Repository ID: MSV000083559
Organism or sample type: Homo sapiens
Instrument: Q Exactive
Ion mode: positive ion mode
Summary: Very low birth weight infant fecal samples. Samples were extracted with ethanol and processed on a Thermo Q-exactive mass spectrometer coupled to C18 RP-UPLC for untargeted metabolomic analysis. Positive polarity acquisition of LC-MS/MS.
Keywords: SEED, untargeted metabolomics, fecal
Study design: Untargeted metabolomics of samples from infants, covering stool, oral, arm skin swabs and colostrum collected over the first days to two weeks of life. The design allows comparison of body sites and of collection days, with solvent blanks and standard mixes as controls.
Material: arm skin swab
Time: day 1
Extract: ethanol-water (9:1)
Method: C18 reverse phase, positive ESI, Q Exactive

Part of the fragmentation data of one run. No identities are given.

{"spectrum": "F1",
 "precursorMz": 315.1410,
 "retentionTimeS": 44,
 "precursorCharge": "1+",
 "mzs": [149.0600,315.1411,105.0337,150.0634],
 "intensities": [100,33,15,10]}

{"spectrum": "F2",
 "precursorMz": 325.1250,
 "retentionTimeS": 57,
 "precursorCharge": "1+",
 "mzs": [325.1263,83.0492,213.1239,59.0499,87.0444,140.0688,70.0654,108.0695,182.9144,56.9030],
 "intensities": [100,5,4,4,4,4,4,3,3,3]}

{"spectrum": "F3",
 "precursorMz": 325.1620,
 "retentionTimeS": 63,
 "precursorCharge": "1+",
 "mzs": [325.1626,59.0497,213.1244,70.0659,86.1031,66.9622,151.8678],
 "intensities": [100,5,3,3,2,2,2]}

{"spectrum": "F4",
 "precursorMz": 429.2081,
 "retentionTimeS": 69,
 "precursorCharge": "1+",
 "mzs": [429.2112,140.0685,232.9523,236.7796,154.9898],
 "intensities": [100,65,5,5,5]}

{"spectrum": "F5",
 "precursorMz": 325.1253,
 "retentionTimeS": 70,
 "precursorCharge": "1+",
 "mzs": [325.1260,59.0497,87.0443,213.1228,306.6681,289.2311,174.0098,179.9765,109.0652,210.2600],
 "intensities": [100,7,5,4,4,4,4,3,3,3]}

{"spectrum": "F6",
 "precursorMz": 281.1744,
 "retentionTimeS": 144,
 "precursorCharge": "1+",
 "mzs": [281.1727,263.1644,99.0442,107.0492,95.0856,105.0336,123.0805,165.0912,123.0417,245.1540],
 "intensities": [100,39,39,37,34,33,30,29,28,27]}

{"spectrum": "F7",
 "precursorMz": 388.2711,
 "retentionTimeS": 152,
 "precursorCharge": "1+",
 "mzs": [99.0441,183.1020,307.1898,125.0963,123.0805,109.0650,84.0446,107.0856,111.0806,153.0911],
 "intensities": [100,91,80,78,75,63,59,59,58,58]}

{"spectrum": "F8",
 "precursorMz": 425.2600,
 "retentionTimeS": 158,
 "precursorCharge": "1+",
 "mzs": [425.2610,99.0442,125.0963,85.0650,109.0650,123.0806,153.0914,107.0857,95.0493,111.0807],
 "intensities": [100,57,55,52,50,49,45,40,38,37]}

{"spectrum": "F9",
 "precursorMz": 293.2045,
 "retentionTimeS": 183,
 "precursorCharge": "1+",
 "mzs": [125.0599,95.0856,107.0856,71.0495,149.0963,123.0805,163.1119,119.0857,99.0441,81.0701],
 "intensities": [100,86,85,84,81,73,71,69,69,69]}

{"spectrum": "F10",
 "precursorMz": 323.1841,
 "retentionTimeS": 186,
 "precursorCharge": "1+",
 "mzs": [323.1834,125.0963,153.0913,81.0701,135.0806,109.0651,107.0857,305.1741,95.0857,93.0700],
 "intensities": [100,41,41,33,32,31,31,30,28,27]}

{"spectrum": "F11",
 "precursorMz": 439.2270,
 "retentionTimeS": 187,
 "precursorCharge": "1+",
 "mzs": [439.2288,227.1278,95.0856,125.0963,209.1157,83.0857,163.1118,107.0857,149.0963,213.1122],
 "intensities": [100,23,20,20,19,19,18,16,15,15]}

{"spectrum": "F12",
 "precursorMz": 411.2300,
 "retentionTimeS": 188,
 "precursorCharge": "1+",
 "mzs": [411.2359,125.0962,99.0441,121.1012,107.0856,167.1069,123.0805,85.0649,109.1013,95.0856],
 "intensities": [100,52,44,36,35,34,32,31,29,29]}

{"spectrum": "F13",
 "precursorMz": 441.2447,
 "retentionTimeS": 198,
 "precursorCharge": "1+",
 "mzs": [133.1013,125.0963,99.0442,107.0857,109.1013,95.0856,441.2472,209.1172,151.1120,97.1013],
 "intensities": [100,98,82,79,72,68,64,63,62,58]}

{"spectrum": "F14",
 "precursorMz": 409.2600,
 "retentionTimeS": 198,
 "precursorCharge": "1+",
 "mzs": [409.2567,99.0442,125.0963,95.0856,107.0857,109.0650,93.0700,123.0806,81.0701,109.1014],
 "intensities": [100,25,24,19,18,16,16,16,16,13]}

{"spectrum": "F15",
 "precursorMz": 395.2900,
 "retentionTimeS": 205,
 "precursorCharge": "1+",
 "mzs": [125.0964,107.0857,209.1175,95.0857,127.1119,99.0442,155.1067,93.0700,123.0806,109.1013],
 "intensities": [100,89,79,71,71,70,67,64,63,62]}

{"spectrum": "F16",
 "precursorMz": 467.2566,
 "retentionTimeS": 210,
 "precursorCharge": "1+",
 "mzs": [467.2590,125.0962,99.0443,95.0856,109.0649,107.0857,109.1014,121.1014,123.0806,93.0701],
 "intensities": [100,21,20,18,16,16,15,15,15,15]}

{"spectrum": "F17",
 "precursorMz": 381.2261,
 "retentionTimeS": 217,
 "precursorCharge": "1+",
 "mzs": [381.2240,95.0856,193.1223,107.0857,99.0442,81.0701,93.0700,99.0806,123.0803,133.1014],
 "intensities": [100,33,33,27,27,26,25,24,24,22]}

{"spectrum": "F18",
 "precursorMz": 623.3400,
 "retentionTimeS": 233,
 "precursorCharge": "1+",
 "mzs": [623.3365,395.3313,125.0963,227.1275,97.1015,83.0857,107.0858,81.0702,173.0964,95.0856],
 "intensities": [100,68,63,56,48,46,44,43,43,41]}

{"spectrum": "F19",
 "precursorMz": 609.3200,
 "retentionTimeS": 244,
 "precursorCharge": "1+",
 "mzs": [609.3214,493.2432,455.2251,107.0858,125.0961,428.3385,95.0855,81.0702,89.0599,109.1012],
 "intensities": [100,37,36,30,29,28,28,26,25,24]}

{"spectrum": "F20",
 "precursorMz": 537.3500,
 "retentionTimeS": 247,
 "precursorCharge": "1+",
 "mzs": [125.0962,107.0854,95.0856,81.0701,109.1013,93.0699,97.1012,127.1118,275.2005,89.0600],
 "intensities": [100,79,70,70,63,60,56,55,54,54]}

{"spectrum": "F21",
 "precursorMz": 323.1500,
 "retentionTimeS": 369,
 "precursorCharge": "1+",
 "mzs": [323.1471,87.0441,251.1257,59.0498,106.0798,277.7909,163.9023,304.9669,279.0211,164.1292],
 "intensities": [100,12,9,6,6,6,5,5,5,5]}
